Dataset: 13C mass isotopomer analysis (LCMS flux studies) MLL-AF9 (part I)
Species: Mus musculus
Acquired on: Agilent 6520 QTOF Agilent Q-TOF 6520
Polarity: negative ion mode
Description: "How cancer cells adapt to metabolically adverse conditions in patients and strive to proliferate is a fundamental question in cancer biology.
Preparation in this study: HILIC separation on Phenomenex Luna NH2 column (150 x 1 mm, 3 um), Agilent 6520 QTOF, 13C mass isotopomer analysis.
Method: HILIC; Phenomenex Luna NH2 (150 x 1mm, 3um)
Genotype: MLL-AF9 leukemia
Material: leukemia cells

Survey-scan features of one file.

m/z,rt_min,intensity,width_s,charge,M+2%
670.227,18.20,1.2e3,11,-,-
340.995,18.23,6.0e3,10,1,21
376.944,18.23,5.2e3,9,-,-
360.967,18.23,1.7e3,11,-,-
133.052,18.23,1.3e3,10,-,-
378.948,18.25,2.3e3,10,-,-
360.971,18.25,1.6e3,7,-,-
426.024,18.25,1.4e3,22,-,-
314.906,18.26,2.0e3,9,-,-
659.305,18.26,1.8e3,8,1,-
143.108,18.28,1.8e3,15,-,-
659.311,18.28,1.5e3,10,1,-
199.804,18.28,1.5e3,79,-,-
517.270,18.28,1.5e3,104,-,-
257.818,18.31,1.3e3,42,-,-
479.972,18.33,2.5e3,10,-,-
690.002,18.33,1.3e3,9,-,-
652.045,18.35,3.1e3,9,1,-
390.130,18.35,1.3e3,26,-,-
431.174,18.35,1.2e3,38,-,-
271.155,18.36,2.3e3,8,-,-
515.944,18.36,1.4e3,10,-,-
358.156,18.38,1.3e3,56,-,-
326.032,18.40,1.2e3,13,-,-
314.905,18.41,2.3e3,39,-,-
380.907,18.43,1.5e3,22,-,-
317.095,18.43,1.4e3,62,-,-
249.032,18.45,3.6e3,46,-,-
160.840,18.45,3.1e3,33,-,-
766.103,18.45,2.5e3,21,-,-
271.156,18.45,2.4e3,94,-,-
304.065,18.45,1.2e3,8,-,-
327.030,18.46,1.3e3,10,-,-
382.549,18.50,1.8e3,15,-,-
617.237,18.50,1.5e3,291,-,-
499.277,18.50,1.2e3,67,-,-
274.051,18.51,2.5e3,63,1,-
389.120,18.51,1.7e3,27,-,-
423.094,18.51,1.3e3,51,-,-
529.288,18.53,2.0e3,130,-,-
263.008,18.53,1.4e3,15,-,-
372.132,18.53,1.2e3,32,-,-
501.263,18.55,1.9e3,98,-,-
248.043,18.55,1.3e3,49,-,-
347.092,18.55,1.3e3,9,-,-
371.536,18.56,5.2e3,10,2,-
327.027,18.58,1.6e3,28,-,-
390.515,18.58,1.4e3,8,-,-
255.821,18.58,1.3e3,67,-,-
782.038,18.60,3.0e3,10,1,16
819.997,18.60,1.2e3,11,1,-
235.180,18.61,1.9e3,29,-,-
214.914,18.61,1.8e3,25,-,-
171.136,18.61,1.5e3,42,-,-
141.016,18.63,2.0e3,239,-,-
347.089,18.63,1.6e3,11,-,-
488.267,18.63,1.6e3,39,-,-
219.846,18.65,1.2e3,10,-,-
344.032,18.66,1.4e3,93,-,-
330.080,18.70,1.5e3,83,-,-
431.178,18.70,1.2e3,16,-,-
210.928,18.71,4.2e3,71,-,-
345.089,18.71,3.2e3,83,-,-
214.912,18.71,1.9e3,19,-,-
580.257,18.75,1.2e3,26,-,-
519.931,18.76,4.2e3,9,-,-
402.010,18.78,1.6e3,10,-,-
480.980,18.78,1.3e3,10,-,-
472.248,18.80,2.0e3,31,-,-
317.096,18.80,1.3e3,13,-,-
196.903,18.83,1.7e3,55,-,-
288.067,18.85,1.4e3,89,-,-
329.092,18.86,1.6e3,82,-,-
249.034,18.88,3.1e3,11,-,-
558.064,18.88,1.3e3,62,-,-
257.820,18.88,1.3e3,14,-,-
486.973,18.91,1.3e3,10,-,-
558.872,18.93,2.8e3,12,1,29
472.250,18.93,1.9e3,10,-,-
542.903,18.93,1.8e3,11,-,-
485.970,18.93,1.6e3,13,-,-
632.809,18.93,1.2e3,8,-,-
402.994,18.95,6.1e3,11,1,12
504.942,18.95,2.7e3,12,-,-
382.549,18.95,1.8e3,13,-,-
866.123,18.95,1.7e3,9,1,-
158.925,18.98,4.9e3,13,-,-
217.007,18.98,2.0e3,16,-,-
529.971,18.98,1.3e3,13,-,-
509.999,19.00,3.7e3,11,1,-
619.873,19.00,2.7e3,13,-,-
603.905,19.00,2.6e3,12,1,-
448.001,19.00,1.3e3,10,-,-
547.950,19.01,3.2e3,12,1,28
408.010,19.01,3.1e3,12,1,-
639.854,19.01,2.5e3,13,-,-
657.830,19.01,2.5e3,13,-,-
346.059,19.01,2.3e3,14,-,-
329.095,19.01,1.6e3,8,-,-
347.087,19.01,1.5e3,17,-,-
587.969,19.01,1.4e3,11,-,-
134.046,19.01,1.4e3,13,-,-
563.931,19.01,1.4e3,13,-,-
565.929,19.03,5.7e3,13,1,20
601.897,19.03,2.3e3,11,-,-
729.764,19.03,1.4e3,13,-,-
731.759,19.03,1.3e3,13,-,-
617.875,19.05,4.6e3,13,1,-
655.833,19.05,3.8e3,13,-,-
463.972,19.05,1.8e3,18,-,-
641.864,19.05,1.5e3,13,-,-
314.907,19.08,1.5e3,7,-,-
345.088,19.10,3.1e3,106,-,-
488.267,19.13,1.4e3,15,-,-
263.006,19.13,1.3e3,26,-,-
235.180,19.15,1.8e3,109,-,-
517.265,19.18,1.2e3,14,1,-
444.238,19.20,1.8e3,142,-,-
248.884,19.21,1.4e3,29,-,-
389.120,19.21,1.4e3,28,-,-
191.018,19.21,1.2e3,61,-,-
470.255,19.23,4.5e3,169,-,-
489.274,19.25,2.1e3,218,-,-
329.091,19.25,1.9e3,98,-,-
358.154,19.25,1.5e3,46,-,-
333.108,19.26,1.2e3,24,-,-
515.282,19.28,2.3e3,181,-,-
331.917,19.30,1.6e3,40,-,-
331.103,19.31,2.5e3,62,-,-
327.026,19.31,1.2e3,11,-,-
460.225,19.31,1.2e3,7,-,-
472.248,19.33,2.4e3,91,-,-
156.988,19.33,1.4e3,56,-,-
108.901,19.35,2.7e3,103,-,-
311.911,19.35,1.6e3,35,-,-
380.907,19.35,1.4e3,8,-,-
112.896,19.36,2.2e3,142,-,-
246.889,19.36,2.2e3,75,-,-
347.090,19.36,1.6e3,29,-,-
618.233,19.38,1.9e3,261,1,-
471.257,19.40,1.5e3,55,-,-
198.954,19.40,1.4e3,23,-,-
488.263,19.40,1.3e3,11,-,-
389.125,19.40,1.3e3,14,-,-
214.913,19.41,2.0e3,46,-,-
358.157,19.41,1.4e3,16,-,-
337.896,19.45,1.4e3,47,-,-
248.045,19.45,1.2e3,12,-,-
705.993,19.46,2.9e3,4,-,-
896.019,19.46,1.9e3,6,-,-
92.928,19.46,1.4e3,92,-,-
880.024,19.46,1.2e3,4,-,-
119.034,19.48,3.0e3,113,-,-
249.032,19.50,3.3e3,45,-,-
358.154,19.50,1.4e3,26,-,-
531.284,19.51,1.5e3,139,-,-
334.692,19.53,1.3e3,75,-,-
527.277,19.53,1.2e3,107,-,-
174.954,19.55,3.2e3,13,-,-
132.937,19.55,1.9e3,92,-,-
488.272,19.55,1.3e3,31,-,-
458.221,19.55,1.2e3,82,-,-
110.898,19.56,3.9e3,114,-,-
195.810,19.56,2.0e3,164,-,-
317.096,19.56,1.3e3,40,-,-
306.855,19.56,1.2e3,82,-,-
487.280,19.58,3.7e3,232,-,-
486.248,19.63,1.6e3,95,-,-
389.121,19.63,1.5e3,71,-,-
255.821,19.63,1.2e3,87,-,-
304.063,19.65,1.4e3,116,-,-
513.295,19.66,2.6e3,190,-,-
423.089,19.68,1.6e3,11,-,-
199.803,19.68,1.3e3,112,-,-
261.055,19.70,1.2e3,21,-,-
347.088,19.71,1.3e3,10,-,-
248.885,19.71,1.3e3,51,-,-
327.030,19.71,1.2e3,14,-,-
249.034,19.75,3.1e3,44,-,-
292.890,19.75,1.7e3,128,-,-
521.981,19.78,5.4e3,10,1,8
559.938,19.78,1.7e3,12,-,-
270.933,19.78,1.4e3,52,-,-
160.841,19.80,3.1e3,243,-,-
196.902,19.81,1.9e3,45,-,-
192.902,19.81,1.6e3,96,-,-
331.916,19.83,2.0e3,43,-,-
271.156,19.85,2.1e3,63,-,-
219.844,19.85,1.7e3,54,-,-
255.232,19.86,2.9e3,215,-,-
171.138,19.86,1.7e3,20,-,-
517.265,19.86,1.2e3,8,-,-
329.095,19.88,1.3e3,7,-,-
636.245,19.90,1.7e3,376,-,-
331.099,19.91,1.8e3,14,-,-
501.264,19.91,1.7e3,70,-,-
217.007,19.91,1.3e3,9,-,-
168.911,19.91,1.2e3,95,-,-
460.226,19.93,1.3e3,44,-,-
332.695,19.95,1.3e3,75,-,-
